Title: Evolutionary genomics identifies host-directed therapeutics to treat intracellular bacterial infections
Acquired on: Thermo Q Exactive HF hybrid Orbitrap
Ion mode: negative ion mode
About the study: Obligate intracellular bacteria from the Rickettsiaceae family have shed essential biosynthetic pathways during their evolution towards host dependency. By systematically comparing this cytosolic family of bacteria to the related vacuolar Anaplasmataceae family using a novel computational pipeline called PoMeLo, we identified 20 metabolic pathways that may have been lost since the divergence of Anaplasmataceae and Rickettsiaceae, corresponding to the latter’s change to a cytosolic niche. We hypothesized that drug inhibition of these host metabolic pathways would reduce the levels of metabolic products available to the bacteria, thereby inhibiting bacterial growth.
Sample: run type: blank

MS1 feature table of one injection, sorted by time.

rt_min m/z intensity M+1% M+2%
1.01 190.9284 1.9e7 2 -
1.01 146.9385 9.1e6 2 1
1.01 308.8638 2.1e6 - -
1.01 102.9487 1.6e6 2 -
1.01 188.9331 1.2e6 - -
1.02 189.9315 3.5e6 - -
1.02 145.9416 1.4e6 5 12
1.02 116.9284 1.1e6 - -
1.02 96.9696 8.8e5 - -
1.03 336.8587 8.3e5 15 25
1.04 170.8707 1.0e6 - -
1.04 231.9316 2.8e7 - -
1.04 132.8678 9.1e6 - -
1.04 197.8079 4.6e6 - -
1.04 164.8360 4.0e6 - -
1.04 195.8108 3.7e6 - -
1.04 187.9418 3.5e6 - -
1.04 362.8754 3.2e6 28 6
1.04 232.9315 2.9e6 19 -
1.04 199.8049 2.2e6 - -
1.04 221.9028 1.7e6 - -
1.04 134.0472 1.7e6 4 -
1.04 180.8996 1.5e6 - -
1.04 390.8703 1.4e6 27 6
1.04 229.9372 1.4e6 - -
1.04 339.8382 1.1e6 16 34
1.04 349.8671 8.1e5 16 16
1.04 203.9366 8.0e5 - -
1.04 255.8222 7.8e5 - -
1.04 257.8192 7.6e5 - -
1.05 168.9893 8.8e6 3 -
1.05 212.9792 5.4e6 5 -
1.05 135.9709 2.3e6 - -
1.05 199.1339 8.9e5 12 -
1.06 293.1790 6.5e6 16 4
1.06 138.0196 1.8e6 6 -
1.06 337.2055 1.3e6 17 18
1.06 188.0287 7.7e5 - -
1.07 149.0767 3.2e6 9 -
1.07 187.8610 2.3e6 - -
1.07 189.8580 1.4e6 - -
1.07 279.1634 1.0e6 11 -
1.07 253.1445 8.3e5 11 -
1.09 265.1479 4.7e7 13 4
1.09 309.1740 8.9e6 14 1
1.09 165.9789 2.3e6 9 8
1.09 411.0782 8.3e5 15 -
1.10 121.0294 7.9e5 9 -
1.10 91.0037 1.1e7 - -
1.10 183.8482 5.3e6 - -
1.10 178.8803 4.4e6 3 44
1.10 206.8545 3.7e6 - -
1.10 185.8452 3.5e6 - -
1.10 210.8672 1.4e6 - -
1.10 208.8513 1.3e6 - -
1.10 218.8171 1.1e6 - -
1.10 294.1791 9.8e5 - -
1.10 381.2316 9.1e5 23 -
1.10 220.8141 8.7e5 - -
1.12 162.9823 3.3e6 3 -
1.12 118.9924 1.7e6 10 -
1.12 311.1688 1.2e6 21 6
1.12 199.9514 1.2e6 - -
1.12 155.8741 7.9e5 - -
1.13 339.2653 8.6e6 20 3
1.14 353.2004 5.5e6 18 4
1.16 221.0819 1.0e6 10 -
1.17 173.1182 1.5e6 - -
1.17 311.1864 1.4e6 18 -
1.17 132.8678 1.1e6 - -
1.17 134.8651 8.5e5 - -
1.17 171.1026 1.3e6 9 -
1.17 61.9882 1.1e6 - -
1.18 397.2265 2.7e6 20 4
1.20 185.0819 7.7e5 9 -
1.22 252.0734 1.3e7 8 8
1.22 239.1289 4.6e6 13 -
1.22 195.1389 8.5e5 - -
1.22 173.1182 1.9e6 8 -
1.22 441.2527 1.2e6 22 -
1.23 91.0037 1.0e7 - -
1.24 243.1600 8.2e5 16 -
1.25 339.1999 1.4e7 21 4
1.25 171.0662 1.4e6 9 -
1.25 89.0244 1.4e6 - -
1.26 325.1842 3.0e7 20 4
1.26 126.9049 1.3e7 - -
1.26 316.7390 2.5e6 - -
1.26 252.7776 1.9e6 - -
1.26 159.1025 1.1e6 8 -
1.26 254.7746 1.1e6 - -
1.26 145.0869 9.3e5 - -
1.27 91.0036 1.2e7 - -
1.27 144.9917 2.0e6 - -
1.27 318.7372 1.2e6 - -
1.27 229.1444 9.6e5 13 -
1.27 227.0924 2.3e6 12 -
1.27 339.8367 9.3e5 - -
1.28 213.9637 4.7e7 7 9
1.28 417.2105 7.9e5 33 -
